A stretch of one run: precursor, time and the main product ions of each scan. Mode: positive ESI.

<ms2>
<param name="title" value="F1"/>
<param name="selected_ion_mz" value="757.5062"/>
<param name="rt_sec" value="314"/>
<productMz>754.372 751.337 750.353 749.337 741.761 738.102 737.137 736.388 735.331 734.398 733.552 733.336 732.330 731.337 730.203 715.310 714.318 713.332 707.413 705.313 697.387 696.363 609.749 596.773 467.187 465.391 423.182 419.178 391.186 376.145 371.162 369.154 351.135 338.258 336.010 126.159</productMz>
<RelativeIntensity>0.28 0.36 0.36 0.47 0.29 0.25 0.21 0.23 0.25 0.20 0.26 0.20 0.65 1.00 0.23 0.40 0.27 0.78 0.32 0.26 0.30 0.27 0.29 0.25 0.28 0.25 0.24 0.35 0.24 0.24 0.20 0.23 0.25 0.28 0.25 0.28</RelativeIntensity>
</ms2>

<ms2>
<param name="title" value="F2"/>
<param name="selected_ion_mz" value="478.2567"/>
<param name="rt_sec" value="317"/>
<productMz>476.316 475.801 475.769 466.149 459.795 457.166 456.205 454.165 452.680 451.157 443.670 439.350 437.138 435.205 432.175 429.185 425.201 412.730 408.207 401.165 389.150 387.051 377.148 371.157 370.137 365.149 352.406 315.171 285.301 275.805 262.122 209.128 177.110 166.092 133.085 124.007</productMz>
<RelativeIntensity>0.90 0.66 0.51 0.61 0.50 0.73 0.53 0.50 0.54 0.60 0.49 0.51 0.51 0.52 0.66 0.49 0.52 0.52 0.92 0.81 0.62 0.48 0.50 0.84 0.48 0.52 0.53 0.58 0.49 0.65 0.50 0.59 1.00 0.49 0.79 0.55</RelativeIntensity>
</ms2>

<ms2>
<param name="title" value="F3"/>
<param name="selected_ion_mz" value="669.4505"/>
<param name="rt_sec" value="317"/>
<productMz>665.462 662.263 647.201 638.388 627.076 625.746 605.249 594.231 584.073 581.120 572.679 495.233 373.178 371.159 357.143 355.184 340.257 339.263 338.268 331.160 330.976 286.195 221.137</productMz>
<RelativeIntensity>0.66 0.61 0.87 0.72 0.73 0.60 0.61 0.60 0.75 0.70 0.54 0.73 0.69 1.00 0.81 0.63 0.52 0.99 0.42 0.57 0.75 0.78 0.61</RelativeIntensity>
</ms2>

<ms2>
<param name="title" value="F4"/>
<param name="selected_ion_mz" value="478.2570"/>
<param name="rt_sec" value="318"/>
<productMz>476.275 476.177 475.323 473.650 469.188 461.153 459.147 457.166 456.259 456.198 455.128 454.278 452.149 450.958 431.159 429.224 428.170 426.213 423.516 420.117 418.144 415.172 411.211 371.156 370.133 351.148 338.263 331.189 305.166 287.176 287.145 254.130 243.152 232.122 220.980 155.002</productMz>
<RelativeIntensity>0.76 0.66 0.66 0.68 0.68 0.63 0.77 0.73 0.93 0.80 0.68 0.63 0.86 0.73 0.75 0.69 0.79 0.62 0.72 0.63 0.92 0.86 0.76 1.00 0.68 0.72 0.65 0.63 0.73 0.73 0.63 0.62 0.68 0.65 0.69 0.73</RelativeIntensity>
</ms2>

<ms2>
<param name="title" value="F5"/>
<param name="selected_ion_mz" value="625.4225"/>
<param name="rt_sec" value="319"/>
<productMz>623.379 622.757 622.428 618.365 608.042 590.245 589.757 564.338 545.197 520.046 514.123 491.114 481.268 456.260 442.224 405.217 373.147 372.180 371.158 347.196 307.004 216.097 215.101 208.881</productMz>
<RelativeIntensity>0.29 0.17 0.18 0.20 0.20 0.18 0.18 0.27 0.19 0.24 0.23 0.17 0.23 0.32 0.25 0.17 0.17 0.28 1.00 0.18 0.18 0.24 0.21 0.19</RelativeIntensity>
</ms2>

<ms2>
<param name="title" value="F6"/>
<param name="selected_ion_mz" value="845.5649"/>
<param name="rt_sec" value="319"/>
<productMz>805.369 790.295 789.311 781.322 731.349 713.321 706.325 531.245 517.024 478.113 468.205 461.148 440.151 412.192 372.161 371.155 339.266 338.310 294.174</productMz>
<RelativeIntensity>0.72 0.72 0.88 0.78 0.45 0.40 0.73 0.67 0.63 0.68 1.00 0.53 0.62 0.67 0.73 0.70 0.70 1.00 0.72</RelativeIntensity>
</ms2>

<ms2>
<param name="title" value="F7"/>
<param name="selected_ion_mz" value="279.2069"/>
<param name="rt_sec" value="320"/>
<productMz>277.179 277.142 274.854 263.138 262.112 247.246 237.053 215.916 197.153 168.992 137.127 123.111 111.112 105.053</productMz>
<RelativeIntensity>1.00 0.38 0.36 0.50 0.52 0.50 0.36 0.42 0.39 0.39 0.45 0.45 0.42 0.41</RelativeIntensity>
</ms2>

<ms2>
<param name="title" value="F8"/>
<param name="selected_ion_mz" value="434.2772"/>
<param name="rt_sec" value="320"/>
<productMz>431.205 413.179 410.175 406.163 405.158 403.193 402.019 388.145 371.140 369.180 369.146 367.710 367.202 326.294 279.729 216.103 121.062 119.084 101.081</productMz>
<RelativeIntensity>0.58 0.92 0.76 0.71 0.56 0.89 0.53 0.61 0.58 0.68 0.88 0.65 0.83 1.00 0.55 0.67 0.53 0.77 0.59</RelativeIntensity>
</ms2>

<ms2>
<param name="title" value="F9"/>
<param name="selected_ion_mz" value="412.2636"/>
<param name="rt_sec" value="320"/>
<productMz>410.242 409.257 391.185 389.170 375.003 374.162 373.167 372.164 371.163 371.029 354.026 338.261 301.182 297.093 288.114 273.138 227.948 227.120 136.918 121.064</productMz>
<RelativeIntensity>0.06 0.07 0.05 0.13 0.06 0.04 0.09 0.38 1.00 0.05 0.06 0.06 0.05 0.05 0.05 0.07 0.06 0.06 0.05 0.05</RelativeIntensity>
</ms2>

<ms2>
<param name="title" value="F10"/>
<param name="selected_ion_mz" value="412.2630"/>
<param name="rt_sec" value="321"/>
<productMz>409.239 406.199 402.163 401.170 395.336 392.142 389.180 387.294 378.142 374.229 374.168 373.217 373.165 372.164 371.161 369.299 351.123 341.153 338.268 337.104 295.152 240.136 235.002 214.119 177.119 166.107 151.144 127.023 123.071</productMz>
<RelativeIntensity>0.05 0.04 0.05 0.04 0.06 0.04 0.13 0.06 0.05 0.04 0.03 0.04 0.06 0.34 1.00 0.04 0.04 0.04 0.05 0.07 0.04 0.05 0.04 0.04 0.04 0.06 0.04 0.04 0.04</RelativeIntensity>
</ms2>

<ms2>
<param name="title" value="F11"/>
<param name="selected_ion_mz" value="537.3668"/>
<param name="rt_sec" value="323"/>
<productMz>533.096 509.747 494.117 481.185 480.112 474.187 474.144 457.205 453.053 447.222 432.230 425.197 424.168 420.186 419.180 401.167 374.147 371.167 350.992 338.259 321.948 310.199 305.910 287.148 184.069 171.068 155.071</productMz>
<RelativeIntensity>0.66 0.74 0.66 0.68 1.00 0.66 0.96 0.77 0.87 0.83 0.72 0.64 0.70 0.91 0.79 0.62 0.81 0.98 0.68 0.70 0.85 0.83 0.66 0.74 0.74 0.66 0.85</RelativeIntensity>
</ms2>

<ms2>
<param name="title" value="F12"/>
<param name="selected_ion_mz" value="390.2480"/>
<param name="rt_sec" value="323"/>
<productMz>388.231 388.138 387.723 387.133 371.163 367.216 367.181 350.181 349.246 349.179 328.107 327.156 321.120 299.086 275.131 193.028 165.093</productMz>
<RelativeIntensity>0.06 0.07 0.07 0.10 0.06 0.05 0.11 0.27 0.06 1.00 0.08 0.06 0.07 0.08 0.06 0.08 0.06</RelativeIntensity>
</ms2>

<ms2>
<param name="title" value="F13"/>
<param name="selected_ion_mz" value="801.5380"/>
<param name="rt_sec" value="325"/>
<productMz>799.761 799.541 799.502 797.551 782.332 781.292 749.392 747.650 719.345 623.344 495.202 477.100 441.183 421.161 372.163 371.162 299.051</productMz>
<RelativeIntensity>0.62 0.36 0.44 0.38 0.31 0.41 0.42 0.41 0.48 0.37 0.64 0.40 0.36 0.35 0.76 1.00 0.47</RelativeIntensity>
</ms2>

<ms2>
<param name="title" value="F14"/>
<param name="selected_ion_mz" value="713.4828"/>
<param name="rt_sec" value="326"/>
<productMz>711.957 711.511 711.433 711.304 709.483 705.420 705.077 693.249 674.335 655.366 647.160 645.516 640.676 639.408 611.771 583.010 575.109 502.802 439.174 405.170 398.260 391.148 390.173 389.167 388.144 387.138 371.163 349.179 301.171 243.120 185.074 177.114 170.095 163.081 156.076 131.053</productMz>
<RelativeIntensity>0.08 0.09 0.12 0.09 0.12 0.09 0.08 0.09 0.12 0.11 0.08 0.08 0.08 0.09 0.10 0.09 0.08 0.10 0.09 0.10 0.08 0.08 0.08 0.10 0.09 0.29 1.00 0.15 0.08 0.08 0.09 0.10 0.10 0.08 0.08 0.08</RelativeIntensity>
</ms2>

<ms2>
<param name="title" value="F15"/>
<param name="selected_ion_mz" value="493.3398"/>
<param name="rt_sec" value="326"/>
<productMz>491.290 491.235 490.238 482.324 448.148 444.191 443.188 442.194 439.181 438.195 437.189 426.182 424.181 420.179 419.173 416.802 412.168 408.359 406.172 405.158 402.170 401.168 385.149 383.156 367.142 366.150 365.206 365.147 336.763 316.207 287.138 259.125 243.121 198.967 183.106 174.126</productMz>
<RelativeIntensity>0.19 0.41 0.18 0.23 0.19 0.20 0.30 0.42 0.26 0.18 0.34 0.40 0.49 0.23 1.00 0.18 0.19 0.17 0.21 0.25 0.29 0.93 0.18 0.54 0.47 0.18 0.19 0.35 0.21 0.22 0.20 0.18 0.17 0.17 0.18 0.17</RelativeIntensity>
</ms2>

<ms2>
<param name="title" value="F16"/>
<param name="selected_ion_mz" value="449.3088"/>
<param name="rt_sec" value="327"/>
<productMz>442.194 438.193 437.185 430.197 424.171 419.178 413.174 412.672 412.203 407.175 406.184 404.173 403.656 403.212 403.171 402.172 401.679 401.166 386.155 385.155 384.155 383.660 383.152 374.155 371.235 371.162 367.149 366.155 365.655 365.143 338.263 330.087 306.251 304.221 299.237 64.029</productMz>
<RelativeIntensity>0.18 0.10 0.24 0.12 0.15 0.72 0.12 0.23 0.11 0.18 0.15 0.17 0.11 0.15 0.16 0.48 0.13 1.00 0.11 0.14 0.33 0.21 0.76 0.10 0.11 0.29 0.19 0.14 0.12 0.62 0.24 0.13 0.11 0.10 0.12 0.10</RelativeIntensity>
</ms2>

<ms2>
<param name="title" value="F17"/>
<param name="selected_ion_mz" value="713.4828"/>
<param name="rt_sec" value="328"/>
<productMz>711.423 709.476 707.207 704.807 688.269 687.455 684.823 677.322 672.393 658.768 641.356 613.377 610.379 598.783 579.081 575.133 520.794 512.684 468.238 406.186 405.170 388.167 385.175 372.167 371.162 352.144 331.167 309.194 307.150 271.145 257.130 251.078 230.121 214.122 199.099 172.065</productMz>
<RelativeIntensity>0.17 0.38 0.16 0.19 0.16 0.16 0.17 0.15 0.15 0.17 0.18 0.16 0.20 0.18 0.25 0.15 0.17 0.20 0.16 0.17 0.28 0.16 0.31 0.16 1.00 0.15 0.21 0.30 0.26 0.19 0.19 0.17 0.19 0.39 0.22 0.24</RelativeIntensity>
</ms2>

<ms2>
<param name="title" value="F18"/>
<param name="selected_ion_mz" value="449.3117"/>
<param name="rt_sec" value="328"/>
<productMz>443.193 424.186 421.170 420.180 419.178 416.197 412.665 411.691 407.200 405.163 403.661 403.164 402.672 402.170 401.165 395.667 392.159 386.161 385.171 384.166 383.656 383.155 374.170 371.160 367.143 366.137 365.146 338.269 337.238 285.004 277.015 267.995 258.991 255.970 238.986 111.040</productMz>
<RelativeIntensity>0.10 0.09 0.13 0.17 0.65 0.12 0.10 0.13 0.10 0.09 0.10 0.11 0.11 0.27 1.00 0.10 0.13 0.12 0.11 0.19 0.10 0.52 0.09 0.32 0.09 0.12 0.29 0.09 0.11 0.10 0.13 0.09 0.10 0.11 0.10 0.11</RelativeIntensity>
</ms2>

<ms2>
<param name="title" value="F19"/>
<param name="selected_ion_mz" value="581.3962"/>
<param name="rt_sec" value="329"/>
<productMz>579.379 579.345 576.934 510.286 509.273 372.179 371.160 331.196 315.185 282.280 261.121 244.130 232.094 215.127 214.022 186.094 185.077 178.124 177.997 124.075 107.030</productMz>
<RelativeIntensity>1.00 0.36 0.85 0.54 0.88 0.57 0.86 0.90 0.56 0.68 0.58 0.67 0.53 0.61 0.88 0.65 0.50 0.68 0.60 0.82 0.53</RelativeIntensity>
</ms2>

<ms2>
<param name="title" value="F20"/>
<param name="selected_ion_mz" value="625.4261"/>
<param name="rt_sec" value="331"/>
<productMz>623.900 622.335 609.019 606.576 603.223 597.032 595.298 589.370 581.767 580.313 546.089 513.284 509.230 475.653 461.238 456.285 435.508 373.162 371.160 359.222 354.198 311.185 287.161 279.192 275.118 259.115 244.120 241.968 230.122 228.131 227.953 201.103 200.101 199.098 171.061 140.137</productMz>
<RelativeIntensity>0.33 0.30 0.48 0.30 0.30 0.33 0.34 0.35 0.28 0.33 0.31 0.55 0.31 0.28 0.30 0.35 0.37 0.40 1.00 0.31 0.29 0.29 0.38 0.33 0.39 0.28 0.35 0.40 0.34 0.28 0.36 0.31 0.28 0.58 0.33 0.31</RelativeIntensity>
</ms2>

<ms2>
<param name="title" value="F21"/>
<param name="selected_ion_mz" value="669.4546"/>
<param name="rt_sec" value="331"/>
<productMz>667.412 666.476 632.293 603.028 598.347 588.819 579.369 576.203 574.871 574.184 557.320 557.283 459.671 435.251 420.220 418.922 395.723 389.173 372.159 371.160 317.163 315.186 290.130 245.132 234.194 233.190 228.131 187.083 170.095 155.064</productMz>
<RelativeIntensity>0.43 0.60 0.63 0.52 0.48 0.61 0.49 0.51 0.48 0.77 0.57 0.51 0.53 0.56 0.45 0.48 0.51 0.49 0.56 1.00 0.49 0.35 0.60 0.56 0.48 0.57 0.57 0.52 0.57 0.61</RelativeIntensity>
</ms2>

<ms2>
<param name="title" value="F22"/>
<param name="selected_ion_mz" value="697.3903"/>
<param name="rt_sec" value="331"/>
<productMz>632.868 626.387 618.375 389.185 374.166 373.161 372.165 371.360 371.161 289.246 281.248 274.821 255.155 187.023 161.136 75.030</productMz>
<RelativeIntensity>0.02 0.02 0.02 0.03 0.02 0.11 0.15 0.02 1.00 0.02 0.03 0.03 0.02 0.02 0.03 0.02</RelativeIntensity>
</ms2>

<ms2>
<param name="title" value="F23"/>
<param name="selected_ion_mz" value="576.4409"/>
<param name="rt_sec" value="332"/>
<productMz>560.386 559.387 559.355 549.069 539.182 535.179 531.122 520.136 514.127 513.103 495.843 495.112 477.212 471.318 470.204 469.234 466.114 439.099 416.993 405.661 401.787 389.171 372.173 371.166 331.180 277.208 239.156 234.194 221.134 163.104 147.081 135.084</productMz>
<RelativeIntensity>0.70 0.88 0.47 0.42 0.43 0.42 0.43 0.58 0.49 0.83 0.60 0.37 0.46 0.45 0.43 0.48 0.52 0.51 0.45 0.52 0.55 0.49 0.53 1.00 0.64 0.47 0.71 0.65 0.52 0.57 0.52 0.42</RelativeIntensity>
</ms2>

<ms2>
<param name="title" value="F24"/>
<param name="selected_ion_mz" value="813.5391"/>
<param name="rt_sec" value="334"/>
<productMz>811.321 810.561 809.525 793.308 783.986 770.312 763.347 748.308 747.298 735.517 729.383 719.330 714.014 713.340 710.357 697.342 643.132 575.138 574.795 563.832 486.218 463.168 437.189 402.166 401.164 383.162 372.161 371.164 338.262 294.926 262.922 239.812 213.066</productMz>
<RelativeIntensity>0.46 0.51 0.62 0.49 0.54 0.55 0.49 0.65 0.65 0.52 0.68 0.65 0.55 0.66 0.41 0.69 0.49 0.54 0.76 0.56 0.54 0.58 0.34 0.62 0.97 0.55 0.69 1.00 0.55 0.55 0.61 0.56 0.55</RelativeIntensity>
</ms2>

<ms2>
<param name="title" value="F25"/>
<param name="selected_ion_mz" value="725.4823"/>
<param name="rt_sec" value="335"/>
<productMz>723.339 722.327 705.341 681.485 531.994 508.135 413.281 399.182 390.252 374.166 373.163 371.149</productMz>
<RelativeIntensity>0.70 1.00 0.81 0.63 0.70 0.68 0.67 0.51 0.67 0.54 0.51 0.84</RelativeIntensity>
</ms2>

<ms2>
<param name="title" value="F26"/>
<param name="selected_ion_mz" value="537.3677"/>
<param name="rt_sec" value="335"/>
<productMz>535.815 517.164 503.615 501.728 497.094 495.108 483.156 476.917 476.248 471.228 466.252 458.128 425.223 425.177 420.165 416.116 408.673 406.805 388.109 368.729 340.282 338.270 315.981 292.896 291.168 289.148 271.152 248.132 220.118 215.089 214.119 199.095 155.064 142.058 112.049 110.906</productMz>
<RelativeIntensity>0.35 0.29 0.36 0.31 0.31 0.28 0.35 0.28 0.29 0.33 0.30 0.34 0.29 0.31 0.29 0.31 0.28 0.28 0.28 0.40 0.34 0.29 0.28 0.29 0.29 0.29 0.46 0.33 0.31 0.53 0.29 1.00 0.29 0.71 0.38 0.29</RelativeIntensity>
</ms2>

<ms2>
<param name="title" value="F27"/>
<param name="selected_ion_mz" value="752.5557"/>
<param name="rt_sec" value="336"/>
<productMz>749.959 737.251 733.333 732.317 731.421 731.324 716.308 715.330 714.317 713.314 709.385 703.193 621.130 609.117 563.369 525.164 493.228 461.294 401.161 390.960 383.164 375.014 371.163 365.148 291.250 277.214 233.187 178.114 147.081 133.102 109.022</productMz>
<RelativeIntensity>0.17 0.17 0.24 0.16 0.18 0.80 0.18 0.27 0.47 1.00 0.17 0.19 0.21 0.23 0.19 0.27 0.22 0.21 0.24 0.17 0.16 0.24 0.19 0.14 0.24 0.21 0.20 0.18 0.20 0.24 0.19</RelativeIntensity>
</ms2>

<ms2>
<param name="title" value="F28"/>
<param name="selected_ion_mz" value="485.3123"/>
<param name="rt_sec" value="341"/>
<productMz>482.275 479.178 465.213 461.172 460.206 456.189 447.195 447.145 443.191 443.157 442.194 441.673 437.191 435.235 430.165 425.188 424.182 420.175 419.180 407.173 406.173 402.169 402.123 401.165 393.664 393.163 383.156 372.163 371.164 366.200 365.143 317.153 292.253 151.110 133.091 127.152</productMz>
<RelativeIntensity>0.10 0.09 0.12 0.11 0.21 0.06 0.09 0.07 0.18 0.21 0.83 0.06 0.26 0.06 0.06 0.24 1.00 0.16 0.36 0.14 0.29 0.19 0.06 0.84 0.06 0.06 0.68 0.06 0.25 0.06 0.32 0.06 0.06 0.05 0.07 0.06</RelativeIntensity>
</ms2>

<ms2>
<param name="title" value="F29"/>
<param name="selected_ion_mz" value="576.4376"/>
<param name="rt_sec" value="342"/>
<productMz>574.854 574.348 573.848 573.342 572.813 559.383 549.150 543.656 532.119 513.114 507.275 507.123 501.125 489.233 484.180 476.292 439.151 431.106 396.912 385.729 376.191 372.170 371.161 354.865 278.223 263.118 240.114 233.189 228.146 222.932 177.109 175.094 163.107 140.140 135.112 128.039</productMz>
<RelativeIntensity>0.33 0.98 1.00 0.69 0.27 0.45 0.27 0.34 0.27 0.34 0.39 0.31 0.27 0.28 0.38 0.32 0.28 0.27 0.28 0.35 0.28 0.23 0.27 0.33 0.28 0.48 0.41 0.35 0.29 0.29 0.29 0.35 0.40 0.34 0.30 0.39</RelativeIntensity>
</ms2>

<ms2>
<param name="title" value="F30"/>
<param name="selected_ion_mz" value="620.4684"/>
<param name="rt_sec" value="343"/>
<productMz>618.877 618.379 618.045 617.915 617.873 617.374 616.532 604.410 603.409 567.302 557.614 556.300 552.939 545.129 544.126 526.219 524.304 481.147 453.304 404.133 365.135 347.208 339.216 323.206 271.153 265.160 259.199 259.122 233.190 209.117 177.112 170.092 165.091 155.066 133.082 119.087</productMz>
<RelativeIntensity>0.18 0.59 0.21 0.48 0.69 1.00 0.26 0.19 0.26 0.26 0.28 0.26 0.24 0.24 0.21 0.19 0.20 0.20 0.22 0.24 0.26 0.32 0.26 0.26 0.18 0.24 0.22 0.26 0.42 0.33 0.28 0.30 0.18 0.38 0.24 0.23</RelativeIntensity>
</ms2>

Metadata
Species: Cyanobacteria
Instrument: maXis
Preparation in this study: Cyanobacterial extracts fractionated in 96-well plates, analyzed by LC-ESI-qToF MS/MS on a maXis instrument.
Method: LC-ESI-qToF MS/MS, maXis
Project: Cyanobacteria
